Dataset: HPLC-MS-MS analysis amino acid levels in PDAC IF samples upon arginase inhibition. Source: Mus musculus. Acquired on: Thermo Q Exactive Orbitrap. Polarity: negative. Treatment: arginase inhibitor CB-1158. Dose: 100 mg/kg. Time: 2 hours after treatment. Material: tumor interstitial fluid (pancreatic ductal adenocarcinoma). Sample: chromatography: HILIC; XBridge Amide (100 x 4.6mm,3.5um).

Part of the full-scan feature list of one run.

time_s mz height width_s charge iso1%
627 167.8776 6.3e4 36 - -
627 89.4176 5.9e4 15 - -
627 88.6344 5.9e4 7 - -
627 141.0544 2.7e4 13 - -
627 136.8629 2.4e4 82 - -
627 101.9807 2.1e4 33 - -
627 63.9925 1.6e4 9 - -
628 98.9718 4.0e5 7 - -
628 171.8743 2.3e4 33 - -
628 422.0605 2.1e4 15 - -
628 151.0265 1.8e4 10 - -
628 174.0126 1.6e4 58 - -
630 74.0249 6.9e5 16 - -
630 89.0275 2.1e5 21 - -
630 110.0723 2.6e4 18 - -
630 130.0226 2.4e4 56 - -
630 241.2172 2.0e4 50 - -
630 140.6703 1.8e4 13 - -
630 133.0407 1.8e4 41 - -
631 124.9993 3.4e4 43 - -
631 268.9013 2.3e4 17 - -
631 131.0846 2.1e4 33 - -
633 125.9002 3.4e4 9 - -
633 257.1141 1.6e4 24 - -
633 185.1183 1.6e4 27 - -
635 168.0432 7.2e5 62 - -
635 220.0325 2.4e4 56 - -
635 217.9892 1.9e4 21 - -
635 418.0180 1.6e4 27 - -
637 92.9280 1.9e5 12 - -
637 94.9250 1.1e5 20 - -
637 74.9620 2.2e4 42 - -
639 89.0345 5.9e4 15 - -
639 141.0373 5.1e4 9 - -
639 136.1014 2.7e4 27 - -
640 142.9986 2.0e5 28 1 8
640 340.0574 4.2e4 46 - -
640 140.9930 1.7e4 8 - -
640 116.0753 1.7e4 12 - -
640 97.9733 1.6e4 23 - -
642 74.0249 6.9e5 63 - -
642 78.9593 2.0e5 6 - -
642 60.0197 3.2e4 6 - -
643 198.9086 7.9e4 12 - -
643 122.9853 3.5e4 69 - -
645 89.0541 4.9e4 44 - -
645 119.0390 2.3e4 26 - -
649 142.9986 1.9e5 17 - -
649 78.9593 1.7e5 9 - -
649 89.1128 8.1e4 23 - -
649 145.0143 7.3e4 87 - -
649 209.9893 2.4e4 50 - -
651 135.0298 7.1e4 27 - -
651 85.9999 4.1e4 64 - -
652 228.0642 4.3e4 69 - -
652 223.9967 3.2e4 38 - -
652 169.0466 3.0e4 56 - -
652 135.8948 2.5e4 44 - -
652 356.1039 2.3e4 26 - -
652 157.0616 1.9e4 20 - -
652 60.0155 1.8e4 9 - -
652 149.0469 1.6e4 27 - -
652 306.0766 1.6e4 15 - -
654 226.9964 4.7e5 64 1 8
654 89.0149 7.0e4 6 - -
654 171.0065 6.5e4 87 - -
654 218.0353 6.2e4 61 - -
654 156.9845 4.2e4 44 - -
654 61.0203 3.7e4 35 - -
654 133.0090 3.5e4 20 - -
654 346.0560 2.8e4 20 - -
654 133.0188 2.6e4 27 - -
654 63.9925 2.2e4 47 - -
654 130.0824 2.1e4 26 - -
654 186.1136 1.9e4 41 - -
654 168.9909 1.7e4 45 - -
654 323.0286 1.6e4 20 - -
655 101.0243 6.5e5 21 - -
655 89.0220 2.5e5 32 - -
655 89.0436 4.8e4 20 - -
655 141.0610 4.2e4 9 - -
655 140.9863 3.0e4 18 - -
655 326.1108 2.5e4 90 - -
655 234.9754 2.0e4 73 - -
657 125.9001 3.7e4 57 - -
657 89.2001 3.1e4 12 - -
657 88.9886 1.6e4 29 - -
658 178.9449 1.7e5 18 - -
658 89.0154 6.4e4 11 - -
658 238.9116 6.2e4 17 - -
658 99.9714 4.4e4 26 - -
658 212.9263 3.8e4 27 - -
658 294.9415 3.0e4 14 - -
658 234.9204 2.5e4 38 - -
658 112.9224 2.4e4 78 - -
658 254.9738 1.9e4 29 - -
658 179.9446 1.9e4 15 - -
660 176.9493 2.0e5 23 - -
660 133.0195 3.0e4 29 - -
660 141.0376 2.7e4 32 - -
